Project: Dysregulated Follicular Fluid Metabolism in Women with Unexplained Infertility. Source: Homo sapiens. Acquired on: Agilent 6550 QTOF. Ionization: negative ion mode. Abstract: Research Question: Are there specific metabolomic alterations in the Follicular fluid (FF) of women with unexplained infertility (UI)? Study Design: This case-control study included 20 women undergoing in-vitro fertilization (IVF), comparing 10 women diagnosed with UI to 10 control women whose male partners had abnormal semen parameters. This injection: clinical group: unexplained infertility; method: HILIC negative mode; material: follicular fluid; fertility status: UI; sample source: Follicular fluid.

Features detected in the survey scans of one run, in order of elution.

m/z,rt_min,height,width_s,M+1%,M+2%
236.990,14.27,1.3e3,19,-,-
113.024,14.27,1.1e3,48,-,-
270.985,14.27,1.0e3,37,-,-
272.995,14.27,1.0e3,18,-,-
369.000,14.27,9.4e2,18,-,-
146.024,14.27,8.8e2,58,-,-
254.987,14.27,8.4e2,22,-,-
282.041,14.27,8.4e2,42,-,-
257.069,14.27,7.8e2,25,-,-
181.013,14.27,6.5e2,33,-,-
321.020,14.27,4.8e2,22,-,-
431.008,14.27,4.7e2,26,-,-
198.806,14.27,4.5e2,11,-,-
144.039,14.27,4.2e2,26,-,-
171.066,14.31,1.3e3,20,-,-
293.179,14.31,1.3e3,23,-,-
252.993,14.31,1.2e3,42,-,-
153.019,14.31,1.2e3,50,-,-
210.978,14.31,1.1e3,28,-,-
130.050,14.31,1.0e3,19,-,-
433.067,14.31,1.0e3,110,-,-
145.013,14.31,9.8e2,69,-,-
397.225,14.31,9.8e2,17,-,-
255.010,14.31,9.5e2,17,-,-
190.015,14.31,8.9e2,26,-,-
132.899,14.31,8.8e2,68,-,-
154.993,14.31,8.6e2,53,-,-
208.063,14.31,8.3e2,16,-,-
416.126,14.31,8.0e2,15,-,-
132.044,14.31,7.4e2,20,-,-
415.008,14.31,7.0e2,22,-,-
108.021,14.31,6.7e2,26,-,-
479.338,14.31,6.5e2,26,-,-
114.019,14.31,5.7e2,25,-,-
493.388,14.31,5.2e2,11,-,-
370.118,14.31,4.7e2,15,-,-
297.025,14.36,1.2e3,20,-,-
541.266,14.36,1.2e3,15,-,-
401.003,14.36,1.2e3,21,-,-
613.360,14.36,1.1e3,29,-,-
